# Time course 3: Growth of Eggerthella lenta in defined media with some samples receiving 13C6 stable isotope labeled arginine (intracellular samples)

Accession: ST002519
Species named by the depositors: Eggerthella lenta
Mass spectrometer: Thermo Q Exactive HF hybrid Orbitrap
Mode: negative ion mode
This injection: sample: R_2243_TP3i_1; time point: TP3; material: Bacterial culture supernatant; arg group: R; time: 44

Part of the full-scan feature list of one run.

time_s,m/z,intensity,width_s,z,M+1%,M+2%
485,135.8948,5.0e4,18,-,-,-
485,212.0710,1.9e4,6,-,-,-
485,386.8418,1.7e4,19,-,-,-
485,240.8711,1.7e4,19,-,-,-
485,90.9985,1.6e4,7,-,-,-
485,403.8789,1.4e4,18,-,-,-
486,136.8917,1.3e5,19,-,-,-
486,119.9470,6.8e4,23,-,-,-
486,201.9063,6.0e4,23,1,12,-
486,335.8914,3.8e4,23,-,-,-
486,214.8800,2.9e4,14,-,-,-
486,239.9033,2.6e4,22,-,-,-
486,153.8686,2.5e4,12,-,-,-
486,315.8337,2.3e4,9,-,-,-
486,267.8482,1.7e4,9,-,-,-
486,408.8238,1.7e4,19,-,-,-
486,183.9744,1.6e4,4,-,-,-
486,317.8307,1.6e4,7,-,-,-
486,215.8688,1.5e4,22,-,-,-
486,170.8334,1.3e4,8,-,-,-
486,264.8823,1.3e4,16,-,-,-
487,134.8652,5.5e4,8,-,-,-
487,294.8311,2.9e4,17,-,-,-
487,116.9314,2.8e4,12,-,-,-
487,265.8512,2.2e4,17,-,-,-
487,196.8948,2.2e4,12,-,-,-
487,155.8657,1.9e4,11,-,-,-
487,160.8421,1.9e4,5,-,-,-
487,229.8745,1.9e4,19,-,-,-
487,159.9392,1.8e4,19,-,-,-
487,170.8710,1.4e4,21,-,-,-
487,192.9289,6.9e4,25,-,-,-
487,148.0438,4.0e4,27,-,-,-
487,216.8539,3.7e4,52,-,-,-
487,207.9187,3.5e4,19,-,-,-
487,255.8224,2.6e4,7,-,-,-
487,121.9441,2.3e4,22,-,-,-
487,90.9337,2.2e4,25,-,-,-
487,187.8612,1.6e4,9,-,-,-
488,132.8679,8.3e4,26,-,-,-
488,91.0204,4.8e4,6,-,-,-
488,180.8998,4.4e4,22,-,-,-
488,199.8512,2.9e4,19,-,-,-
488,257.8195,2.6e4,8,-,-,-
488,100.9532,2.5e4,6,-,-,-
488,219.8457,1.5e4,14,-,-,-
488,185.9114,1.4e4,19,-,-,-
489,213.8800,1.4e5,16,-,-,-
489,215.8769,5.3e4,15,-,-,-
490,115.9258,2.9e4,5,-,-,-
490,316.9095,2.3e4,9,-,-,-
490,115.9448,3.3e4,4,-,-,-
491,147.0300,1.7e5,6,-,-,-
491,176.0097,1.3e5,8,-,-,-
491,98.9393,9.7e4,30,-,-,-
491,262.9736,5.3e4,8,-,-,-
491,188.9457,3.9e4,4,-,-,-
491,480.0754,3.8e4,5,-,-,-
491,288.9899,2.6e4,5,-,-,-
491,359.0164,2.4e4,6,-,-,-
491,362.8757,2.2e4,9,-,-,-
491,293.0289,2.0e4,4,-,-,-
491,371.0920,2.0e4,4,-,-,-
491,64.7734,1.9e4,5,-,-,-
492,327.0790,2.1e5,6,1,9,-
492,155.9760,2.0e5,6,-,-,-
492,72.0092,1.9e5,4,-,-,-
492,409.0794,1.8e5,4,1,39,-
492,96.9697,1.8e5,8,-,-,-
492,304.9847,1.7e5,4,1,14,-
492,240.0209,1.6e5,4,-,-,-
492,173.9864,1.5e5,6,-,-,-
492,378.0376,1.3e5,4,1,20,-
492,119.0480,1.3e5,4,-,-,-
492,114.9341,1.2e5,42,-,-,-
492,231.8650,1.2e5,7,-,-,-
492,173.0932,1.1e5,3,-,-,-
492,327.0057,9.0e4,6,-,-,-
492,405.0217,9.0e4,7,-,-,-
492,157.9313,8.8e4,7,-,-,-
492,238.0100,8.6e4,8,-,-,-
492,291.0294,8.5e4,6,-,-,-
492,237.1094,8.2e4,3,-,-,-
492,149.0455,8.0e4,6,-,-,-
492,256.9849,7.8e4,4,-,-,-
492,231.9182,7.5e4,8,-,-,-
492,478.0749,6.3e4,5,-,-,-
492,231.9210,6.1e4,8,-,-,-
492,291.9365,6.0e4,5,-,-,-
492,395.0664,5.8e4,6,-,-,-
492,325.9977,5.8e4,4,-,-,-
492,142.9441,5.6e4,8,-,-,-
492,132.0666,5.2e4,7,-,-,-
492,275.0655,4.7e4,6,-,-,-
492,332.0322,4.6e4,3,-,-,-
492,304.0530,3.9e4,5,-,-,-
492,178.0067,3.7e4,8,-,-,-
492,293.1765,3.6e4,6,-,-,-
492,288.0257,3.6e4,4,-,-,-
492,288.9369,3.5e4,3,-,-,-
492,178.0178,3.4e4,4,-,-,-
492,116.9062,3.3e4,17,-,-,-
492,341.0302,3.3e4,5,-,-,-
492,412.0879,3.2e4,5,-,-,-
492,187.9368,3.1e4,6,-,-,-
492,212.9736,3.0e4,4,-,-,-
492,187.8955,2.7e4,8,-,-,-
492,431.0612,2.6e4,5,-,-,-
492,256.0862,2.5e4,4,-,-,-
492,156.9759,2.4e4,5,-,-,-
492,165.0193,2.3e4,5,-,-,-
492,231.9103,2.3e4,6,-,-,-
492,222.0443,2.3e4,6,-,-,-
492,300.0271,2.3e4,4,-,-,-
492,285.9377,2.2e4,5,-,-,-
492,546.0624,2.1e4,5,-,-,-
492,468.1192,2.1e4,6,-,-,-
492,186.8884,2.0e4,3,-,-,-
492,64.7462,1.9e4,4,-,-,-
492,394.9934,1.9e4,6,-,-,-
492,407.0221,1.8e4,7,-,-,-
492,64.7453,1.8e4,4,-,-,-
492,113.9414,1.7e4,7,-,-,-
492,287.9361,1.5e4,5,-,-,-
492,117.6905,3.0e4,3,-,-,-
493,138.9707,8.5e4,4,-,-,-
493,198.9792,3.1e4,6,-,-,-
493,335.0393,2.6e4,5,-,-,-
493,156.9836,2.6e4,5,-,-,-
493,216.0281,2.5e4,5,-,-,-
493,354.0244,2.1e4,4,-,-,-
493,144.9286,1.8e4,8,-,-,-
493,215.9497,1.7e4,5,-,-,-
494,188.9417,1.9e5,8,1,13,-
494,186.9340,1.3e5,8,-,-,-
494,118.0565,1.3e5,6,-,-,-
494,185.9475,9.8e4,8,-,-,-
494,203.9368,7.6e4,8,-,-,-
494,339.0346,7.1e4,6,-,-,-
494,189.9404,6.2e4,8,-,-,-
494,201.9734,5.3e4,6,-,-,-
494,207.9471,4.4e4,11,-,-,-
494,322.0134,4.2e4,11,-,-,-
494,143.9521,3.9e4,8,-,-,-
494,326.9669,3.4e4,8,-,-,-
494,289.9353,3.2e4,5,-,-,-
494,329.0033,3.1e4,6,-,-,-
494,292.0166,2.8e4,6,-,-,-
494,202.0126,2.6e4,8,-,-,-
494,272.9949,2.4e4,6,-,-,-
494,214.0389,2.2e4,6,-,-,-
494,267.9529,2.2e4,8,-,-,-
494,473.0096,2.1e4,7,-,-,-
494,243.9239,2.0e4,8,-,-,-
494,84.9388,1.7e4,10,-,-,-
494,212.1312,1.6e4,26,-,-,-
494,209.9443,1.4e4,8,-,-,-
494,98.9545,1.4e4,6,-,-,-
494,122.9756,1.4e4,6,-,-,-
494,254.0261,1.2e5,8,-,-,-
494,299.9194,8.3e4,31,-,-,-
494,257.9691,8.3e4,8,-,-,-
494,249.9423,4.5e4,9,-,-,-
494,116.9515,3.2e4,14,-,-,-
494,305.9976,2.6e4,8,-,-,-
494,271.0163,2.4e4,8,-,-,-
494,243.9972,2.1e4,7,-,-,-
494,198.0774,1.9e4,8,-,-,-
494,270.9430,1.9e4,7,-,-,-
494,117.0557,1.5e4,29,-,-,-
494,158.9392,1.4e4,6,-,-,-
494,215.9811,1.4e4,4,-,-,-
495,248.9221,1.6e5,9,-,-,-
495,91.0194,5.8e4,10,-,-,-
495,140.9862,3.9e4,47,-,-,-
495,171.9470,3.8e4,20,-,-,-
495,221.9029,3.0e4,8,-,-,-
495,296.9615,2.7e4,7,-,-,-
495,175.9247,2.5e4,20,-,-,-
495,184.8899,2.2e4,8,-,-,-
495,312.9563,1.9e4,5,-,-,-
495,391.8721,1.4e4,3,-,-,-
496,202.9291,5.6e4,30,-,-,-
496,187.8889,2.2e4,12,-,-,-
496,117.9250,2.2e4,25,-,-,-
496,325.9565,1.7e4,8,-,-,-
496,143.9157,1.7e4,20,-,-,-
496,204.9321,1.5e4,9,-,-,-
496,165.0226,1.5e4,20,-,-,-
496,247.9902,1.4e4,9,-,-,-
496,427.0038,1.3e4,4,-,-,-
497,159.0776,1.4e5,4,-,-,-
497,111.0201,1.4e5,16,-,-,-
497,263.9817,3.6e4,11,-,-,-
497,331.9690,3.3e4,7,-,-,-
497,285.9635,3.2e4,6,-,-,-
497,145.9270,2.4e4,15,-,-,-
497,249.9222,2.3e4,5,-,-,-
497,112.9644,1.8e4,4,-,-,-
497,144.9433,1.7e4,18,-,-,-
